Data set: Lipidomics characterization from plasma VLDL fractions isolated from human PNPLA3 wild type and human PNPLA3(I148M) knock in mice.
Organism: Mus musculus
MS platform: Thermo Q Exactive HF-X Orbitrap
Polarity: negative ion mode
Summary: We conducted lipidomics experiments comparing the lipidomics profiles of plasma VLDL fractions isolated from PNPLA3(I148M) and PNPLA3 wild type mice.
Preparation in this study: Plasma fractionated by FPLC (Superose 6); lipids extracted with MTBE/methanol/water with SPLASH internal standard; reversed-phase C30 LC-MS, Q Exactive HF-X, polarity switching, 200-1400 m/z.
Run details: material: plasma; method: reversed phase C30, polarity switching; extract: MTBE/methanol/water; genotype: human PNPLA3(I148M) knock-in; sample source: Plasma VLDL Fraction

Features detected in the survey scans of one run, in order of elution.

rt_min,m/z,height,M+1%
22.24,490.8585,8.6e4,-
22.25,440.4196,1.5e5,-
22.25,762.6033,1.5e5,53
22.25,383.3538,1.3e5,-
22.25,484.4462,9.4e4,-
22.25,393.1307,9.4e4,-
22.27,222.9693,3.9e5,-
22.27,250.9644,3.4e5,-
22.27,649.6518,3.3e5,49
22.27,679.6621,2.9e5,45
22.27,357.1531,2.5e5,-
22.27,567.5372,2.1e5,-
22.27,262.9896,1.7e5,-
22.27,763.7561,1.6e5,-
22.27,510.8825,1.6e5,-
22.27,421.9427,1.6e5,-
22.27,736.7292,1.3e5,-
22.27,248.8897,1.3e5,-
22.27,249.0323,1.2e5,-
22.27,719.5878,1.1e5,-
22.27,559.4406,9.7e4,-
22.27,715.6140,9.1e4,-
22.28,442.8949,3.1e5,-
22.28,635.6363,2.8e5,-
22.28,396.8914,2.8e5,-
22.28,317.0970,2.5e5,-
22.28,663.6677,2.5e5,-
22.28,455.1518,2.0e5,-
22.28,435.8946,1.9e5,-
22.28,304.1267,1.4e5,-
22.28,307.1093,1.1e5,-
22.28,426.4045,9.0e4,-
22.28,363.0041,8.7e4,-
22.30,264.9344,3.5e5,-
22.30,399.9602,3.0e5,-
22.30,241.0945,2.2e5,-
22.30,404.8822,2.2e5,-
22.30,266.9106,2.2e5,-
22.30,303.9141,2.0e5,-
22.30,258.1213,1.5e5,-
22.30,385.1347,1.5e5,-
22.30,255.1101,1.5e5,-
22.30,300.1317,1.3e5,-
22.30,249.0356,1.2e5,-
22.30,429.1358,1.2e5,-
22.30,538.5295,1.1e5,-
22.30,383.1187,1.0e5,-
22.30,503.8829,1.0e5,-
22.30,1011.8723,9.5e4,-
22.30,285.9092,9.2e4,-
22.31,402.9851,2.9e5,-
22.31,301.1156,2.9e5,-
22.31,208.0493,2.7e5,-
22.31,371.9016,2.6e5,-
22.31,314.1089,2.5e5,-
22.31,341.1083,2.4e5,-
22.31,286.0273,2.3e5,-
22.31,404.9296,2.1e5,-
22.31,248.9496,2.1e5,-
22.31,336.9422,2.0e5,-
22.31,266.0749,2.0e5,-
22.31,303.1316,1.8e5,-
22.31,240.9289,1.7e5,-
22.31,297.0819,1.5e5,-
22.31,213.0991,1.5e5,-
22.31,219.1096,1.5e5,-
22.31,317.9658,1.5e5,-
22.31,328.9041,1.4e5,-
22.31,290.1113,1.4e5,-
22.31,246.1211,1.4e5,-
22.31,371.1689,1.2e5,-
22.31,341.1583,1.1e5,-
22.31,295.0160,1.0e5,-
22.31,356.1197,9.8e4,-
22.31,394.0106,9.5e4,-
22.33,402.8853,2.9e5,-
22.33,362.9415,2.9e5,-
22.33,334.9979,2.4e5,-
22.33,225.8972,2.3e5,-
22.33,202.9287,1.1e5,-
22.33,202.9179,7.8e4,-
22.33,209.9268,7.8e4,-
22.34,237.0759,3.6e5,-
22.34,294.9537,3.3e5,-
22.34,414.1248,2.8e5,-
22.34,301.0769,2.7e5,-
22.34,257.1259,2.4e5,-
22.34,227.0285,2.3e5,-
22.34,332.9226,2.1e5,-
22.34,239.9497,2.0e5,-
22.34,355.1244,1.6e5,-
22.34,246.9774,1.2e5,-
22.34,227.1151,1.2e5,-
22.34,298.1163,1.1e5,-
22.34,215.1088,1.1e5,-
22.34,227.8942,9.2e4,-
22.34,324.8690,9.0e4,-
22.36,253.0889,2.5e5,-
22.36,292.0905,2.4e5,-
22.36,267.0104,2.4e5,-
22.36,308.9166,2.2e5,-
22.36,439.8894,1.9e5,-
22.36,375.1524,1.8e5,-
22.36,400.1092,1.7e5,-
22.36,387.1143,1.5e5,-
22.36,250.9807,1.4e5,-
22.36,239.0734,1.4e5,-
22.36,525.4714,1.3e5,-
22.36,328.0768,1.2e5,-
22.36,371.0821,1.1e5,-
22.36,361.1486,1.1e5,-
22.36,372.1268,1.1e5,-
22.36,280.0829,1.0e5,-
22.37,300.0815,3.8e5,-
22.37,212.9877,3.2e5,-
22.37,346.9976,2.8e5,-
22.37,327.0928,2.7e5,-
22.37,443.1516,2.6e5,-
22.37,333.9386,2.6e5,-
22.37,446.9063,2.3e5,-
22.37,331.1131,2.0e5,-
22.37,265.9510,2.0e5,-
22.37,334.8981,1.8e5,-
22.37,713.6212,1.7e5,-
22.37,293.1028,1.6e5,-
22.37,278.1109,1.5e5,-
22.37,315.0829,1.4e5,-
22.37,384.1143,1.3e5,-
22.37,485.1623,1.3e5,-
22.37,497.4401,1.1e5,-
22.37,594.5926,1.1e5,-
22.37,351.1194,1.1e5,-
22.37,469.4269,1.0e5,-
22.37,325.0346,1.0e5,-
22.37,238.0079,9.2e4,-
22.37,221.0816,8.6e4,-
22.38,374.9071,3.6e5,-
22.38,701.5856,3.2e5,-
22.38,495.4792,3.0e5,42
22.38,285.9674,2.8e5,-
22.38,651.6309,2.8e5,46
22.38,565.5573,2.5e5,38
22.38,204.9701,2.5e5,-
22.38,224.9650,2.0e5,-
22.38,321.9442,2.0e5,-
22.38,665.6474,1.8e5,-
22.38,539.5056,1.8e5,-
22.38,510.8824,1.7e5,-
22.38,735.7250,1.6e5,-
22.38,514.8940,1.5e5,-
22.38,736.5864,1.5e5,73
22.38,664.6713,1.4e5,-
22.38,342.0535,1.4e5,-
22.38,507.8767,1.4e5,-
22.38,343.9262,1.3e5,-
22.38,678.6865,1.3e5,-
22.38,1029.8749,1.3e5,-
22.38,365.1351,1.3e5,-
22.38,470.9730,1.3e5,-
22.38,538.9602,1.2e5,-
22.38,398.8867,1.1e5,-
22.38,427.1566,1.1e5,-
22.38,296.8904,1.0e5,-
22.38,418.0100,1.0e5,-
22.38,637.6165,9.9e4,-
22.38,733.7455,9.3e4,-
22.38,426.4042,8.3e4,-
22.40,726.6461,3.6e5,-
22.40,523.5105,2.7e5,39
22.40,468.8973,1.7e5,-
22.40,401.9259,1.6e5,-
22.40,376.9044,1.4e5,-
22.40,421.9426,1.4e5,-
22.40,454.4356,1.4e5,-
22.40,469.9135,1.4e5,-
22.40,510.4977,1.3e5,-
22.40,264.0955,1.3e5,-
22.40,535.9358,1.3e5,-
22.40,492.8566,1.0e5,-
22.40,377.1348,9.9e4,-
22.40,208.0725,9.8e4,-
22.40,578.8703,9.6e4,-
22.43,506.8973,2.2e5,-
22.43,641.5987,8.8e4,-
22.44,762.6031,1.7e5,51
22.44,586.8381,1.1e5,-
22.44,466.9450,1.1e5,-
22.46,237.0877,9.3e4,-
22.47,486.4237,1.6e5,-
22.47,508.8931,8.8e4,-
22.49,770.9621,2.9e5,-
22.49,468.9422,2.3e5,-
22.49,780.7531,1.4e5,-
22.49,506.8727,1.0e5,-
22.49,737.7041,9.8e4,-
22.49,636.6395,9.3e4,-
22.49,613.5673,8.8e4,-
22.49,836.8153,8.7e4,-
22.50,248.9440,2.8e5,-
22.50,249.0073,2.7e5,-
22.50,471.4048,2.1e5,-
22.50,690.9558,2.0e5,-
22.50,294.1796,1.7e5,-
22.50,514.9217,1.1e5,-
22.52,597.5459,1.8e5,-
22.52,248.7301,1.6e5,-
22.52,462.3237,8.8e4,-
22.53,513.4519,3.2e5,-
22.53,752.7216,1.6e5,-
22.53,257.9395,1.3e5,-
22.53,522.9119,9.9e4,-
22.53,542.8555,9.8e4,-
22.53,249.2198,9.8e4,-
22.53,426.4045,8.6e4,-
22.53,371.2920,8.2e4,-
22.54,797.6038,1.7e5,-
22.54,852.9648,1.5e5,-
22.54,224.9683,1.5e5,-
22.54,529.4720,1.4e5,-
22.54,542.4864,1.2e5,-
22.54,269.1402,1.0e5,-
22.56,688.9580,2.7e5,-
22.56,779.7499,1.7e5,-
22.56,467.9484,8.7e4,-
22.57,723.6877,3.1e5,61
22.57,696.6592,2.1e5,-
22.57,262.0752,1.3e5,-
22.57,598.5490,1.1e5,-
22.57,653.6091,1.1e5,-
22.57,497.4589,1.0e5,-
22.57,362.8763,1.0e5,-
22.57,229.9375,8.6e4,-
22.57,307.1092,8.3e4,-
22.59,668.6277,2.3e5,-
22.59,864.8469,1.0e5,-
22.59,525.4709,8.6e4,-
22.60,543.0277,2.8e5,-
22.60,814.6026,1.7e5,-
22.60,891.8755,1.2e5,-
22.60,798.6078,1.1e5,-
22.60,594.9637,9.3e4,-
22.60,793.6296,8.7e4,-
22.62,300.9763,1.4e5,-
22.62,570.5176,1.2e5,-
22.62,236.9300,1.1e5,-
22.62,494.8527,1.0e5,-
22.63,248.9405,2.8e5,-
22.63,246.1212,8.3e4,-
22.63,201.1130,8.1e4,-
22.65,249.0019,2.7e5,-
22.65,249.1497,1.5e5,-
22.65,548.8838,8.7e4,-
22.65,508.8942,8.6e4,-
22.65,613.5675,8.5e4,-
22.66,507.2077,1.7e5,-
22.66,780.7525,1.1e5,-
22.66,249.2137,9.3e4,-
22.68,625.5775,1.6e5,-
22.69,863.8438,1.4e5,-
22.71,504.9007,3.4e5,-
22.71,514.4550,1.6e5,-
22.71,492.8567,1.1e5,-
22.72,482.9577,1.7e5,-
22.72,365.1351,1.3e5,-
22.74,679.6625,2.3e5,66
22.74,325.1848,2.2e5,-
22.74,224.9638,2.0e5,-
22.74,538.9608,1.3e5,-
22.74,384.9492,1.3e5,-
22.74,538.5297,1.3e5,-
22.74,622.6243,9.6e4,-
22.74,426.4043,8.2e4,-
22.74,208.0726,8.0e4,-
22.74,300.1316,8.0e4,-
22.75,442.8950,3.6e5,-
22.75,588.8989,3.6e5,-
22.75,212.9876,3.5e5,-
22.75,421.9426,2.7e5,-
22.75,1028.8704,2.4e5,-
22.75,397.3691,2.4e5,-
22.75,677.6830,2.4e5,-
22.75,705.7146,1.9e5,-
22.75,278.1111,1.8e5,-
22.75,535.9356,1.7e5,-
22.75,593.5888,1.7e5,-
22.75,357.2301,1.6e5,-
22.75,664.6711,1.4e5,-
22.75,364.8783,1.3e5,-
22.75,316.9377,1.3e5,-
22.75,399.1502,1.1e5,-
22.75,429.1357,1.1e5,-
22.75,293.1029,1.0e5,-
22.75,239.0733,9.7e4,-
22.75,819.8194,9.3e4,-
22.75,427.1064,8.0e4,-
22.75,757.6485,7.8e4,-
22.77,399.9602,3.2e5,-
22.77,300.0818,2.4e5,-
22.77,400.9101,2.0e5,-
22.77,230.0976,2.0e5,-
22.77,595.5689,1.7e5,-
22.77,296.8904,1.7e5,-
22.77,240.9287,1.7e5,-
22.77,514.8941,1.6e5,-
22.77,468.8977,1.4e5,-
22.77,297.0819,1.2e5,-
22.77,298.8876,1.2e5,-
22.77,295.0160,1.2e5,-
22.77,507.8770,1.2e5,-
22.77,817.8397,1.1e5,-
22.77,262.1239,1.0e5,-
22.77,484.4463,1.0e5,-
22.77,298.1162,9.4e4,-
22.77,392.8570,8.4e4,-
22.78,378.9190,3.7e5,-
22.78,369.1033,3.6e5,-
22.78,264.9345,3.2e5,-
22.78,310.9314,3.2e5,-
22.78,402.9852,3.1e5,-
22.78,334.9979,3.1e5,-
22.78,237.0760,2.9e5,-
22.78,253.0890,2.9e5,-
22.78,367.9071,2.7e5,-
22.78,565.5571,2.5e5,-
22.78,227.0283,2.5e5,-
22.78,333.9388,2.4e5,-
22.78,443.1516,2.4e5,-
22.78,446.9068,2.3e5,-
22.78,435.8947,2.3e5,-
22.78,371.9018,2.3e5,-
22.78,428.1018,2.2e5,-
22.78,327.0928,2.2e5,-
22.78,321.9441,2.1e5,-
22.78,267.0104,2.1e5,-
22.78,362.9415,2.0e5,-
22.78,341.1084,1.9e5,-
22.78,301.0771,1.8e5,-
22.78,294.9531,1.8e5,-
22.78,313.0466,1.7e5,-
22.78,356.9816,1.6e5,-
22.78,747.7626,1.6e5,-
22.78,265.9510,1.6e5,-
22.78,402.8857,1.6e5,-
22.78,277.0715,1.6e5,-
22.78,276.1037,1.6e5,-
22.78,208.0493,1.5e5,-
22.78,375.1522,1.5e5,-
22.78,213.0991,1.4e5,-
22.78,355.1245,1.4e5,-
22.78,229.0507,1.3e5,-
22.78,290.1110,1.2e5,-
22.78,351.1195,1.2e5,-
22.78,536.8853,1.2e5,-
22.78,244.1067,1.2e5,-
22.78,552.5455,1.2e5,-
22.78,407.1457,1.2e5,-
22.78,525.4711,1.2e5,-
22.78,414.9854,1.1e5,-
22.78,650.6552,1.1e5,-
22.78,727.6008,1.1e5,-
22.78,219.1095,1.1e5,-
22.78,652.6343,1.1e5,-
22.78,323.9094,1.0e5,-
22.78,387.1147,1.0e5,-
22.78,733.7457,9.9e4,-
22.78,317.9660,9.8e4,-
22.79,355.0876,3.8e5,-
22.79,453.4320,3.7e5,-
22.79,346.9977,2.7e5,-
22.79,385.9394,2.3e5,-
22.79,308.9167,2.2e5,-
22.79,578.8698,1.9e5,-
22.79,439.8893,1.9e5,-
22.79,743.5963,1.9e5,-
22.79,702.5885,1.9e5,-
22.79,470.9732,1.8e5,-
22.79,691.6985,1.8e5,50
22.79,343.9259,1.7e5,-
22.79,257.1257,1.7e5,-
22.79,376.9045,1.6e5,-
22.79,432.8652,1.6e5,-
22.79,763.7573,1.6e5,-
22.79,246.1211,1.5e5,-
22.79,386.1300,1.4e5,-
22.79,489.9304,1.4e5,-
22.79,389.9319,1.4e5,-
22.79,315.1427,1.2e5,-
22.79,294.0978,1.1e5,-
22.79,737.5822,1.1e5,-
22.79,375.1646,1.1e5,-
22.79,524.5135,1.1e5,-
22.79,710.6511,1.1e5,-
22.79,325.0344,1.0e5,-
22.79,427.1563,9.4e4,-
22.79,215.8682,8.5e4,-
22.81,467.9482,2.7e5,-
22.81,510.8824,2.2e5,-
22.81,242.1764,2.2e5,-
22.81,401.9260,2.1e5,-
22.81,567.5371,1.9e5,-
